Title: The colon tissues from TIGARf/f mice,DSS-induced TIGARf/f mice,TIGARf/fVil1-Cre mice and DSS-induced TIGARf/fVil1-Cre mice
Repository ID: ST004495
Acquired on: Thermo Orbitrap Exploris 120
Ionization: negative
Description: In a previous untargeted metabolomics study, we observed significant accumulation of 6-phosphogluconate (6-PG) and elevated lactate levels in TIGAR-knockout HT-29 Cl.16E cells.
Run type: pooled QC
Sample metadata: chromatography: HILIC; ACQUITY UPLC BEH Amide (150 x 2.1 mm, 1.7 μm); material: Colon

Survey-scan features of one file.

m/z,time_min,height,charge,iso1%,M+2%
826.8554,5.61,1.2e6,1,19,49
882.7639,5.61,8.9e5,1,23,56
944.8034,5.61,8.7e5,-,-,-
784.7873,5.61,7.8e5,1,14,58
924.8326,5.61,7.1e5,1,19,54
980.7409,5.61,6.3e5,1,23,79
510.9337,5.61,4.2e5,1,11,28
534.8830,5.61,3.5e5,-,-,-
418.9736,5.64,5.5e5,1,9,15
614.9276,5.64,4.6e5,1,16,29
516.9507,5.64,3.6e5,1,16,23
712.9047,5.64,3.3e5,1,19,39
495.3801,5.65,2.4e5,1,31,5
980.7117,5.66,3.4e5,1,60,-
409.3107,5.68,1.2e6,1,30,5
403.1022,5.75,4.6e5,1,13,-
580.9710,5.75,4.4e5,1,13,26
433.9739,5.75,2.9e5,1,8,18
830.9997,5.75,2.6e5,-,-,-
596.9449,5.75,2.5e5,-,-,-
558.9890,5.76,4.5e5,1,13,27
809.0178,5.76,4.0e5,1,21,40
934.0322,5.76,3.1e5,1,23,41
499.0509,5.77,3.9e6,1,12,18
749.0800,5.77,3.3e6,1,20,31
874.0944,5.77,2.8e6,1,26,34
624.0657,5.77,2.1e6,1,16,23
999.1092,5.77,1.4e6,1,30,43
771.0620,5.77,1.1e6,1,21,29
521.0330,5.77,9.9e5,1,14,20
896.0762,5.77,8.3e5,1,24,38
537.0070,5.77,6.9e5,1,12,25
1021.0910,5.77,6.3e5,1,32,40
787.0358,5.77,6.1e5,1,19,38
646.0477,5.77,5.5e5,1,18,22
396.0182,5.77,4.8e5,1,9,12
912.0502,5.77,4.4e5,1,26,41
1037.0648,5.77,3.0e5,1,34,47
662.0214,5.77,2.9e5,1,19,32
793.0440,5.78,3.7e5,1,21,32
